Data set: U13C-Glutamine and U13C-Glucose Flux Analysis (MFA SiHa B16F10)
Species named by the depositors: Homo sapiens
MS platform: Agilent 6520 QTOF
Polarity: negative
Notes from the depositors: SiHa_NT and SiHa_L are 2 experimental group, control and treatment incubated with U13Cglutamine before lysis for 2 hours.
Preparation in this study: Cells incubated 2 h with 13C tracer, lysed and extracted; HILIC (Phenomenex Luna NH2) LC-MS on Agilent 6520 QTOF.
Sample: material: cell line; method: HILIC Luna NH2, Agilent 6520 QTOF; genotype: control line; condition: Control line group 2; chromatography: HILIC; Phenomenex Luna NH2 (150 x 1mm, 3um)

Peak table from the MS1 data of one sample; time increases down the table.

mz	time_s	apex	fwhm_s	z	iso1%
432.828	1160	1.2e3	7	-	-
414.865	1161	2.5e3	32	1	27
344.051	1161	1.2e3	24	-	-
270.932	1162	2.8e3	20	-	-
449.291	1162	1.4e3	165	-	-
475.305	1162	1.2e3	20	-	-
577.242	1162	1.1e3	27	-	-
305.063	1163	2.1e3	23	-	-
188.904	1163	2.0e3	83	-	-
289.064	1163	1.2e3	6	-	-
308.083	1164	2.1e3	34	-	-
172.064	1164	1.4e3	18	-	-
288.910	1164	1.4e3	37	-	-
447.276	1164	1.2e3	29	-	-
323.073	1165	3.5e3	19	-	-
326.083	1165	2.1e3	21	-	-
866.861	1165	1.7e3	25	-	-
424.037	1166	1.7e3	18	-	-
353.862	1166	1.7e3	8	-	-
364.028	1166	1.4e3	10	1	38
196.063	1166	1.1e3	5	-	-
380.001	1167	2.2e3	19	-	-
208.937	1167	1.7e3	39	-	-
216.053	1167	1.6e3	18	-	-
360.024	1167	1.5e3	18	-	-
150.942	1167	1.4e3	10	-	-
312.900	1168	2.4e3	9	-	-
308.082	1168	2.2e3	54	-	-
866.356	1168	1.9e3	25	1	44
195.036	1168	1.6e3	22	-	-
431.833	1168	1.2e3	36	-	-
307.074	1169	2.5e3	30	-	-
330.848	1169	1.8e3	29	-	-
327.087	1169	1.7e3	16	-	-
309.082	1169	1.4e3	25	-	-
248.972	1169	1.4e3	30	-	-
325.079	1170	3.3e3	22	-	-
196.909	1170	2.7e3	9	-	-
308.837	1170	1.8e3	13	-	-
198.911	1170	1.2e3	11	-	-
